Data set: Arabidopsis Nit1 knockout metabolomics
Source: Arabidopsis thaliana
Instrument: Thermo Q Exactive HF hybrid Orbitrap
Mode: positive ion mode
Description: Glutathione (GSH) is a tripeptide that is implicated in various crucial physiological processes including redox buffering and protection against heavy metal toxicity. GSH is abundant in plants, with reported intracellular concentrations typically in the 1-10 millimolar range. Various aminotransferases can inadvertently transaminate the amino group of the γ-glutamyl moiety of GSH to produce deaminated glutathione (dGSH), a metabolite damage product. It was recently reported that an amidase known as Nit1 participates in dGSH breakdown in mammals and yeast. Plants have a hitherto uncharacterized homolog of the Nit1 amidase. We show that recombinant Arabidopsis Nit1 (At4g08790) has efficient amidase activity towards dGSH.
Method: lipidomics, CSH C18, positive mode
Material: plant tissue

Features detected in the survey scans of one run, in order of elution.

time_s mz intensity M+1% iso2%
200 366.2643 8.1e5 22 -
200 407.3138 8.0e5 - -
200 481.3666 5.3e5 - -
200 628.1955 2.2e6 - -
200 730.4669 1.8e6 37 11
200 882.5868 1.6e6 62 16
200 629.1961 1.5e6 65 -
200 843.5239 7.8e5 66 -
200 425.3420 7.8e5 22 -
200 815.5287 7.1e5 51 -
200 788.5444 6.7e5 55 -
201 394.2955 6.4e5 - -
201 214.0742 5.6e5 - -
202 519.3453 2.7e6 36 -
202 413.3419 2.6e6 29 -
202 419.3314 1.5e6 25 -
202 312.3264 1.3e6 22 -
202 542.4215 1.2e6 33 -
202 287.2009 1.0e6 - -
202 497.3631 9.3e5 34 -
202 451.3577 6.7e5 - -
202 289.2164 6.4e5 - -
202 229.1955 5.5e5 - -
202 391.3356 5.4e5 38 -
202 401.3419 1.9e6 29 -
203 301.1413 4.2e6 17 -
203 583.3952 9.2e5 29 -
203 447.3837 6.9e5 - -
203 813.5150 9.3e5 - -
203 427.7991 9.9e5 52 -
203 420.7734 5.2e5 20 -
204 854.5919 3.4e6 52 13
204 840.5399 1.8e6 50 16
204 814.5603 1.4e6 48 -
204 765.4565 8.4e5 50 -
204 799.5686 7.6e5 - -
204 876.5733 6.6e5 45 -
204 1093.5924 6.0e5 49 -
204 439.3577 5.6e5 35 -
205 583.4158 6.8e5 - -
205 479.3524 1.0e6 - -
205 830.5100 9.0e5 69 -
206 434.8067 1.0e6 42 -
206 815.5268 7.6e5 - -
206 924.5949 6.4e5 46 -
206 678.4944 5.5e5 - -
206 772.5496 4.0e6 47 -
206 442.8045 1.6e6 62 -
206 350.2545 9.4e5 14 -
206 242.1209 6.1e5 - -
207 850.5966 5.6e6 53 14
207 591.4177 5.3e6 67 -
207 788.5447 4.6e6 37 9
207 345.2581 4.4e6 19 -
207 137.8570 4.1e6 - -
207 549.4107 3.7e6 48 -
207 307.2424 3.5e6 - -
207 167.0340 3.2e6 - -
207 796.5498 2.9e6 56 -
207 784.5579 2.7e6 46 -
207 138.1044 2.5e6 - -
207 429.3160 2.5e6 35 -
207 175.1483 2.2e6 - -
207 875.6321 2.0e6 166 -
207 730.4673 1.9e6 - -
207 822.5665 1.8e6 59 11
207 138.1078 1.7e6 - -
207 209.0810 1.7e6 - -
207 818.5639 1.7e6 - -
207 471.3626 1.6e6 - -
207 191.0705 1.3e6 - -
207 1119.8535 1.3e6 84 -
207 587.4670 1.3e6 - -
207 308.2458 1.2e6 - -
207 128.0621 1.2e6 - -
207 333.2581 1.1e6 - -
207 145.1014 1.1e6 - -
207 411.3048 1.0e6 - -
207 321.2578 1.0e6 - -
207 628.4821 9.9e5 - -
207 267.2109 9.8e5 - -
207 141.0699 9.5e5 - -
207 133.1013 7.8e5 - -
207 135.1169 7.7e5 - -
207 349.2527 7.3e5 - -
207 803.5453 7.3e5 - -
207 201.1637 7.3e5 - -
207 193.1589 7.2e5 - -
207 219.1745 6.4e5 - -
207 165.0700 5.6e5 - -
207 209.1326 5.5e5 - -
207 447.3475 5.3e5 - -
207 188.0550 5.3e5 - -
207 138.3553 5.2e5 - -
207 492.4046 2.3e6 42 -
207 121.0286 1.8e6 - -
207 627.4791 1.5e6 - -
207 261.1488 1.4e6 - -
207 464.3736 1.0e6 38 -
207 435.3223 9.8e5 34 -
207 411.7865 8.2e5 - -
207 587.4376 7.6e5 - -
207 812.5447 3.1e6 52 -
207 823.5189 1.8e6 39 -
207 834.5270 1.4e6 - -
207 953.5816 8.0e5 41 -
207 810.5266 6.5e5 - -
207 969.5760 5.3e5 - -
208 811.4979 3.8e6 51 -
208 794.5332 1.5e6 44 -
208 341.2847 8.2e5 - -
208 406.7760 6.2e5 - -
209 416.3739 3.3e6 23 -
209 424.7941 2.2e6 52 -
209 458.4209 2.1e6 29 -
209 259.1908 1.3e6 - -
209 354.3372 7.6e5 - -
209 770.5338 2.9e6 47 -
209 798.5646 2.0e6 39 -
209 824.5448 6.2e5 50 -
209 848.5813 5.0e6 49 -
209 782.5413 1.5e6 50 -
209 550.4169 1.3e6 - -
209 826.5668 9.1e5 50 -
209 762.5180 7.6e5 - -
209 583.4151 7.1e5 - -
209 214.1272 5.6e5 - -
210 855.5034 3.7e6 - -
210 861.4804 3.1e6 55 19
210 421.7811 1.4e6 53 -
210 584.4221 1.3e6 - -
210 413.7837 1.2e6 39 -
210 712.4925 1.1e6 42 -
210 613.4833 8.5e5 - -
210 443.3891 8.4e5 - -
210 877.4860 7.6e5 53 -
210 754.5026 6.5e5 52 -
210 441.7966 6.2e5 31 -
210 381.3521 5.9e5 - -
210 486.4313 5.8e5 33 -
210 614.4916 5.7e5 46 -
210 775.5352 5.2e5 36 -
210 774.5653 3.2e6 35 9
210 796.5495 2.4e6 43 -
210 806.5363 2.3e6 50 -
210 746.4976 5.4e5 - -
211 557.4209 3.2e6 34 9
211 782.4986 2.0e6 56 -
211 764.5327 1.8e6 47 -
211 298.3108 1.3e6 17 -
211 816.5375 1.1e6 54 22
211 477.4097 1.0e6 39 -
211 593.4581 8.7e5 55 -
211 335.2584 6.6e5 28 -
211 688.5002 6.4e5 35 -
211 307.2272 6.0e5 - -
211 824.5808 5.9e5 51 -
211 337.2742 6.0e5 31 -
212 415.3575 4.3e6 31 -
212 832.5713 2.2e6 54 -
212 760.4898 2.0e6 47 14
212 131.1625 1.1e6 - -
212 301.1413 2.9e6 18 -
212 813.5133 2.5e6 50 -
212 413.2667 2.4e6 28 -
212 312.3265 1.0e6 - -
212 403.7707 9.2e5 52 -
212 368.4256 7.0e5 26 -
212 780.4824 6.0e5 43 -
213 163.1330 1.6e6 - -
213 258.0978 5.4e5 - -
213 772.4896 4.2e6 46 13
213 214.1020 1.3e6 - -
213 214.0803 1.3e6 - -
213 847.4744 6.1e5 51 -
213 479.3737 1.1e6 32 -
213 409.3793 8.3e5 - -
214 884.6022 3.2e6 49 11
214 772.5496 8.7e5 36 -
214 187.6235 7.6e5 - -
214 187.6288 5.2e5 - -
214 231.6419 1.5e6 18 -
214 335.2583 1.0e6 26 -
214 231.6493 9.9e5 - -
214 947.5135 9.8e5 65 33
214 954.6159 8.4e5 69 30
214 307.2269 8.2e5 - -
214 231.8926 8.0e5 - -
214 567.4415 7.4e5 - -
214 953.5987 7.1e5 - -
214 232.8805 6.4e5 - -
214 782.5341 6.2e5 - -
214 420.7735 5.8e5 - -
215 816.5391 8.2e5 61 -
215 160.0230 5.4e5 - -
215 494.3844 1.9e6 31 -
215 828.5389 1.2e6 49 14
215 408.7735 9.9e5 42 -
216 830.5917 4.5e6 50 15
216 364.3578 1.9e6 22 -
216 160.0759 7.4e5 - -
216 800.5449 7.0e5 57 13
216 812.5058 1.2e6 - -
216 214.1056 6.5e5 - -
216 461.3632 5.6e5 - -
216 413.2666 1.9e6 - -
216 473.3186 1.5e6 42 -
216 219.0477 7.3e5 - -
217 592.4581 2.2e6 32 3
217 395.3677 1.9e6 28 -
217 324.3265 7.6e5 23 -
217 567.4206 5.9e5 - -
217 302.1447 5.2e5 - -
217 597.4134 3.3e6 37 9
217 774.5655 2.8e6 48 14
217 784.5135 1.6e6 53 -
217 845.5035 1.4e6 48 16
217 214.0803 1.4e6 - -
217 595.4728 1.0e6 35 -
217 1171.8372 9.6e5 81 33
217 789.4694 8.5e5 43 -
217 840.5459 7.3e5 52 -
217 796.5474 5.5e5 - -
218 842.5551 2.8e6 49 11
218 463.3787 1.0e6 33 -
218 694.5029 8.4e5 41 -
218 351.2687 4.0e6 28 -
218 806.5084 3.7e6 46 16
218 301.1413 2.7e6 - -
218 826.5969 2.7e6 52 13
218 324.2172 2.1e6 - -
218 708.4611 1.6e6 45 13
218 533.3844 1.2e6 39 -
218 856.6070 9.0e5 57 -
218 811.4641 8.1e5 42 -
218 617.4424 8.0e5 46 -
218 657.4345 6.9e5 43 -
218 732.4822 6.0e5 48 -
218 900.5952 5.8e5 66 -
218 247.1667 5.1e5 - -
219 762.5163 3.8e6 51 -
219 430.8046 1.4e6 46 -
219 422.8070 8.1e5 56 -
219 214.0777 1.4e6 - -
219 217.0888 9.6e5 - -
220 232.1197 1.1e6 - -
220 216.0947 8.0e5 - -
220 772.5497 3.8e6 43 -
220 545.4572 1.9e6 36 -
220 822.5147 1.3e6 41 12
220 827.4697 9.1e5 51 -
220 479.3737 8.1e5 - -
220 688.4924 7.6e5 48 -
220 794.5325 7.6e5 51 -
220 394.7761 6.8e5 46 -
220 805.4871 5.8e5 - -
220 383.3997 5.7e5 35 -
220 837.4805 5.7e5 29 -
220 788.5447 4.5e6 43 -
220 675.6773 1.9e6 50 -
220 832.5261 1.7e6 56 -
220 950.6364 1.6e6 66 -
220 776.5240 1.4e6 54 -
220 810.5258 1.0e6 52 29
220 770.5340 8.9e5 42 -
220 476.3294 7.1e5 - -
221 360.3240 3.2e6 21 -
221 236.1678 2.0e6 - -
221 410.7784 1.6e6 46 -
221 774.5650 4.0e6 45 17
221 820.5498 2.4e6 49 24
221 571.4366 1.6e6 44 -
221 800.5444 1.1e6 48 -
221 796.5478 9.7e5 49 -
221 952.6007 9.6e5 51 -
221 840.5438 9.3e5 50 -
221 848.5305 8.0e5 46 -
221 571.4728 7.0e5 42 -
221 432.3841 5.7e5 33 -
222 791.5285 3.9e6 49 14
222 425.8018 3.1e6 49 -
222 783.4796 2.1e6 43 10
222 957.5558 1.9e6 60 19
222 589.4835 1.5e6 42 -
222 845.5035 9.1e5 39 17
222 890.5890 8.5e5 61 20
222 413.3781 7.0e5 13 -
222 805.4596 6.1e5 - -
222 799.5689 5.5e5 - -
222 187.0578 5.4e5 - -
222 787.5779 5.3e5 - -
222 761.4973 4.7e6 45 -
222 395.3676 2.3e6 30 -
222 778.5230 1.8e6 45 -
222 769.4856 1.0e6 47 15
222 758.4978 9.0e5 42 17
222 714.5080 8.4e5 49 -
222 787.5036 7.7e5 - -
222 834.5513 7.3e5 - -
222 782.5353 5.8e5 45 -
223 435.3473 1.5e6 - -
223 131.1625 1.2e6 - -
223 786.5050 8.0e5 - -
223 702.2145 3.4e6 62 46
223 879.7212 2.7e6 65 17
223 451.3550 1.6e6 29 -
223 492.3820 7.2e5 - -
223 159.0112 5.2e5 - -
224 945.5554 3.7e6 51 20
224 409.7810 1.8e6 45 -
224 130.0652 1.6e6 - -
224 492.4051 1.2e6 28 -
224 475.3788 8.6e5 32 -
224 474.4310 6.1e5 - -
224 885.4774 6.0e5 - -
224 824.5813 5.8e5 40 -
224 940.6000 5.0e6 58 22
224 863.4959 3.2e6 50 18
224 401.7835 1.9e6 37 -
224 798.5647 1.0e6 - -
224 505.4003 8.3e5 27 -
224 814.5597 7.4e5 40 -
224 599.4676 5.4e5 47 -
224 776.5233 1.2e6 - -
224 806.5350 8.6e5 68 -
225 857.5183 3.8e6 - -
225 730.5022 1.8e6 40 6
225 533.4144 9.4e5 35 -
225 816.5383 9.4e5 50 -
225 550.4169 7.9e5 - -
225 403.2999 6.1e5 - -
225 812.5809 5.9e5 56 -
225 137.8536 5.7e5 - -
225 879.5007 1.5e6 52 13
225 459.3623 5.4e5 - -
226 200.0739 7.4e5 - -
226 214.0741 5.4e5 - -
226 767.4707 4.3e6 45 -
226 772.5495 2.4e6 50 -
226 409.3291 2.0e6 30 -
226 389.1345 1.9e6 22 -
226 404.3737 1.6e6 18 -
226 387.3471 1.0e6 28 -
226 567.4203 1.0e6 - -
226 726.5075 9.4e5 51 -
226 667.4322 9.3e5 43 -
226 613.4265 8.6e5 44 -
226 519.4049 8.4e5 30 -
226 366.2643 7.8e5 - -
227 808.5499 4.3e6 45 16
227 337.2739 1.9e6 22 -
227 860.6012 1.8e6 50 13
227 404.7782 1.7e6 54 -
227 306.2792 1.4e6 19 -
227 820.5234 1.4e6 45 -
227 784.5122 9.6e5 42 19
227 595.4728 6.4e5 38 -
227 757.5517 5.9e5 - -
227 722.5128 5.7e5 55 -
227 714.5076 5.2e5 38 -
227 383.3675 5.0e6 27 -
227 580.4578 4.4e6 39 8
227 585.4121 3.2e6 37 9
227 1147.8365 8.1e5 80 -
227 559.4363 2.8e6 35 7
227 759.4446 9.9e5 43 -
227 766.5483 8.3e5 56 -
227 559.4724 5.5e5 44 -
229 782.4975 2.1e6 43 -
229 715.4318 1.4e6 38 -
229 156.1133 9.1e5 - -
229 800.5807 7.3e5 51 -
229 851.5494 5.5e5 - -
229 441.2978 5.4e6 29 5
229 710.4769 5.1e6 45 -
229 506.4209 2.4e6 37 -
229 301.1411 1.8e6 18 -
229 163.1330 1.6e6 - -
229 632.3953 1.2e6 32 -
229 413.2665 9.0e5 31 -
229 770.5335 8.3e5 36 -
229 520.4368 5.5e5 38 -
229 464.3738 5.3e6 29 -
229 774.5051 4.4e6 44 -
229 597.4133 1.5e6 39 -
229 463.3536 7.8e5 32 -
230 592.4577 1.6e6 51 -
230 395.3676 1.1e6 31 -
230 804.5396 9.5e5 40 -
230 188.1274 8.4e5 - -
230 187.0618 8.1e5 - -
230 884.5560 8.0e5 66 -
230 188.1328 5.5e5 - -
230 816.5761 9.4e5 53 -
230 949.5300 5.2e5 - -
231 588.4710 1.7e6 - -
231 494.3841 6.6e5 - -
231 712.4825 6.4e5 - -
231 830.5557 6.4e5 33 -
231 413.8017 7.4e5 43 -
